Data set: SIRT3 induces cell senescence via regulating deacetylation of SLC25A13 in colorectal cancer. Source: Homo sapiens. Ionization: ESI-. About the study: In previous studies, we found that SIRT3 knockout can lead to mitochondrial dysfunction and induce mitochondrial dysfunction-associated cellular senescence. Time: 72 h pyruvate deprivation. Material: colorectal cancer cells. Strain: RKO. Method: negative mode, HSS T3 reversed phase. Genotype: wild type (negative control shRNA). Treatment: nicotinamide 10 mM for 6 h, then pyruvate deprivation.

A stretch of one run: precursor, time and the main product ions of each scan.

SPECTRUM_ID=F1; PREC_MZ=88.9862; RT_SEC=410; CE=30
60.9913 ... 100%
88.9862 ... 58%

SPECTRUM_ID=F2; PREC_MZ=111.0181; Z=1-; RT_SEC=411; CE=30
67.0169 ... 1%
67.0283 ... 2%
68.0121 ... 2%
83.0119 ... 1%
84.0068 ... 1%
111.0181 ... 100%

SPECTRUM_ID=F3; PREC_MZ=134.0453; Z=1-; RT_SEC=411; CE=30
92.0236 ... 15%
107.0344 ... 17%
134.0454 ... 100%

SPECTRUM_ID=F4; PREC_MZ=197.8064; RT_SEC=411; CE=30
61.9866 ... 6%
103.9184 ... 25%
122.8924 ... 8%
123.9003 ... 5%
141.9109 ... 13%
153.8981 ... 6%
160.8403 ... 32%
162.8373 ... 86%
169.9060 ... 4%
197.8064 ... 100%

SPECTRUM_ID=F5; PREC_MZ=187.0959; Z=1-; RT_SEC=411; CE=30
59.0121 ... 7%
61.9866 ... 7%
87.9233 ... 5%
97.0639 ... 4%
99.9239 ... 27%
103.9181 ... 5%
115.9189 ... 15%
116.9269 ... 9%
122.8921 ... 6%
123.9444 ... 5%
125.0953 ... 100%
125.8713 ... 21%
126.0987 ... 7%
141.8663 ... 42%
157.8613 ... 14%
159.8771 ... 27%
169.0851 ... 4%
175.9398 ... 4%
187.0958 ... 81%

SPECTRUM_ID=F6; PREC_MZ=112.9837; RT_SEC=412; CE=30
68.9939 ... 100%
69.0328 ... 20%
85.0277 ... 25%
112.9838 ... 4%

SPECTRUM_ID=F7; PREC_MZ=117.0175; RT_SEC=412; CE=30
59.0119 ... 5%
72.0072 ... 5%
73.0277 ... 100%
74.0230 ... 8%
99.0069 ... 9%
99.9239 ... 56%
100.9239 ... 7%
117.0174 ... 21%

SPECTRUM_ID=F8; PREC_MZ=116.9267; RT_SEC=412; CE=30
59.0121 ... 2%
72.0071 ... 1%
73.0277 ... 24%
74.0229 ... 1%
99.0070 ... 2%
99.9239 ... 14%
100.9241 ... 2%
116.9267 ... 100%

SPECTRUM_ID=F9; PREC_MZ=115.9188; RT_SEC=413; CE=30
59.0121 ... 6%
73.0277 ... 100%
74.0230 ... 6%
88.0385 ... 4%
98.0229 ... 5%
99.0070 ... 11%
99.9239 ... 60%
115.9189 ... 62%

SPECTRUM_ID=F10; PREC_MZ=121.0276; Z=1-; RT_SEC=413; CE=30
66.0330 ... 1%
93.0326 ... 1%
94.0279 ... 16%
108.0198 ... 1%
121.0276 ... 100%

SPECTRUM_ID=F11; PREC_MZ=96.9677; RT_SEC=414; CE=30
78.9572 ... 100%
96.9678 ... 18%

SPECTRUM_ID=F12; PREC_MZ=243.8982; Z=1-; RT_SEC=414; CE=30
61.9866 ... 100%
99.9237 ... 4%
124.8894 ... 8%
197.9049 ... 41%
243.8980 ... 40%

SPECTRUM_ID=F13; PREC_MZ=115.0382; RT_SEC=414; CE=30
59.0121 ... 52%
71.0486 ... 67%
72.0437 ... 47%
74.0229 ... 69%
88.0386 ... 54%
97.0276 ... 6%
97.9293 ... 25%
98.0229 ... 52%
99.0075 ... 5%
99.9239 ... 100%
115.0383 ... 38%

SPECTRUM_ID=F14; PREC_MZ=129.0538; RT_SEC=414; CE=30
58.0279 ... 17%
59.0119 ... 5%
61.9866 ... 28%
68.9964 ... 4%
71.0118 ... 4%
73.0275 ... 5%
85.0276 ... 100%
85.0639 ... 5%
86.0232 ... 4%
86.0593 ... 37%
88.0386 ... 63%
101.0226 ... 30%
112.0384 ... 16%
129.0534 ... 17%

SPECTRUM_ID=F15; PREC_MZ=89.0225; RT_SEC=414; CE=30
60.9913 ... 53%
89.0225 ... 100%

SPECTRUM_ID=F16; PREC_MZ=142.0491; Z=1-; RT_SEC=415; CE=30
61.9052 ... 4%
99.0432 ... 9%
142.0493 ... 100%

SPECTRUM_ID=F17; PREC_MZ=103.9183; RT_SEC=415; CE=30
59.0120 ... 2%
72.9913 ... 10%
74.0229 ... 1%
75.0070 ... 8%
87.9233 ... 2%
103.9183 ... 100%

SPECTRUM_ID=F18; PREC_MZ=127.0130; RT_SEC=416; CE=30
68.9194 ... 26%
75.9581 ... 4%
82.0282 ... 37%
83.0486 ... 7%
84.0435 ... 21%
85.0277 ... 6%
86.0232 ... 6%
127.0130 ... 100%

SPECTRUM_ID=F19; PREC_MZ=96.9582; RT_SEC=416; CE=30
78.9572 ... 100%
96.9582 ... 47%

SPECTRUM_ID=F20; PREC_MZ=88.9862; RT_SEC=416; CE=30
60.9913 ... 100%
88.9862 ... 58%

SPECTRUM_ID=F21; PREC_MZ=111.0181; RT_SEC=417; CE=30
66.9419 ... 1%
67.0170 ... 1%
68.0123 ... 1%
70.0136 ... 2%
70.0278 ... 1%
83.0120 ... 1%
83.0484 ... 2%
86.9033 ... 1%
111.0181 ... 100%

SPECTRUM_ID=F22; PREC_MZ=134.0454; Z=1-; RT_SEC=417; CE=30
92.0236 ... 11%
107.0344 ... 18%
134.0453 ... 100%

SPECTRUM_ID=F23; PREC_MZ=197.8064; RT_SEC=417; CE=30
61.9865 ... 8%
103.9184 ... 28%
122.8923 ... 7%
123.9004 ... 5%
141.9107 ... 15%
153.8978 ... 5%
160.8404 ... 33%
162.8373 ... 86%
169.9055 ... 5%
197.8064 ... 100%

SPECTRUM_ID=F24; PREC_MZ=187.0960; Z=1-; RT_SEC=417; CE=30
59.0119 ... 5%
61.9866 ... 9%
87.9236 ... 6%
97.0639 ... 4%
99.9239 ... 30%
115.9188 ... 15%
116.9266 ... 11%
122.8923 ... 7%
123.9446 ... 5%
125.0953 ... 100%
125.8714 ... 22%
126.0986 ... 5%
141.8663 ... 42%
157.8611 ... 14%
159.8771 ... 27%
159.8913 ... 5%
169.0853 ... 5%
187.0958 ... 79%

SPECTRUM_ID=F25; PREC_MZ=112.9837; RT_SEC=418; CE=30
68.9938 ... 100%
69.0327 ... 26%
85.0275 ... 19%

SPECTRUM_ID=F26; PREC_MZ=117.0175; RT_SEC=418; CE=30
59.0122 ... 6%
73.0277 ... 100%
74.0230 ... 8%
99.0069 ... 9%
99.9239 ... 58%
100.9239 ... 7%
117.0174 ... 25%

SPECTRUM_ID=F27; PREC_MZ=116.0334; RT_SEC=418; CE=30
59.0121 ... 5%
73.0277 ... 100%
74.0229 ... 5%
88.0387 ... 5%
99.0069 ... 10%
99.9239 ... 62%
116.0334 ... 11%

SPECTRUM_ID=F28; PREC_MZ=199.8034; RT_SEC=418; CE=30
61.9865 ... 8%
88.9861 ... 10%
99.9237 ... 5%
103.9183 ... 20%
110.9681 ... 17%
124.8892 ... 7%
139.1102 ... 5%
143.9077 ... 12%
155.8950 ... 3%
156.8985 ... 4%
162.8374 ... 60%
164.8344 ... 58%
199.8035 ... 100%

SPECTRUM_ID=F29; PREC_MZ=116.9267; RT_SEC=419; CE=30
73.0277 ... 23%
74.0228 ... 1%
99.0070 ... 2%
99.9239 ... 14%
100.9240 ... 2%
116.9267 ... 100%

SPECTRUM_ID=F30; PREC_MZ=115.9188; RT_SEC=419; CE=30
59.0120 ... 8%
72.0436 ... 4%
73.0277 ... 100%
74.0228 ... 7%
88.0385 ... 4%
98.0228 ... 4%
99.0069 ... 10%
99.9239 ... 70%
115.9189 ... 74%

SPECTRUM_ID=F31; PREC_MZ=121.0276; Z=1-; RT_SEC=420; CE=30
93.0327 ... 1%
94.0280 ... 14%
108.0196 ... 1%
121.0276 ... 100%

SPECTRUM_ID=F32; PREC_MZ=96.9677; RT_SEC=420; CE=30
78.9572 ... 100%
96.9678 ... 19%

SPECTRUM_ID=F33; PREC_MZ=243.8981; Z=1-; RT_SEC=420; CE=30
61.9866 ... 100%
99.9238 ... 4%
124.8893 ... 7%
197.9048 ... 42%
243.8980 ... 43%

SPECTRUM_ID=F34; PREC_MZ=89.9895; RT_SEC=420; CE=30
60.9913 ... 77%
61.9947 ... 75%
62.9956 ... 45%
69.8846 ... 24%
72.0153 ... 11%
89.9897 ... 100%

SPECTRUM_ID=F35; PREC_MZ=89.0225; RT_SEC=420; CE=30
60.9914 ... 58%
89.0226 ... 100%

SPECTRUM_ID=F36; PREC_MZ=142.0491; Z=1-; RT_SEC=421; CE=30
69.0196 ... 7%
69.0232 ... 19%
99.0431 ... 16%
99.0796 ... 5%
114.0535 ... 5%
142.0491 ... 100%

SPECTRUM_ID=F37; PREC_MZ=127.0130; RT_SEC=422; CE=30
69.9337 ... 10%
82.0280 ... 33%
84.0436 ... 7%
86.0230 ... 5%
99.0073 ... 4%
127.0129 ... 100%

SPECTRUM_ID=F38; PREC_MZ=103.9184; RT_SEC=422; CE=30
59.0120 ... 3%
72.9913 ... 10%
74.0290 ... 1%
75.0070 ... 9%
87.9235 ... 3%
103.9183 ... 100%

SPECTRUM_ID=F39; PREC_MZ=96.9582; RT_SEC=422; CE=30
78.9572 ... 100%
96.9582 ... 48%

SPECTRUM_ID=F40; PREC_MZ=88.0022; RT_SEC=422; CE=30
60.9913 ... 100%
69.0324 ... 9%
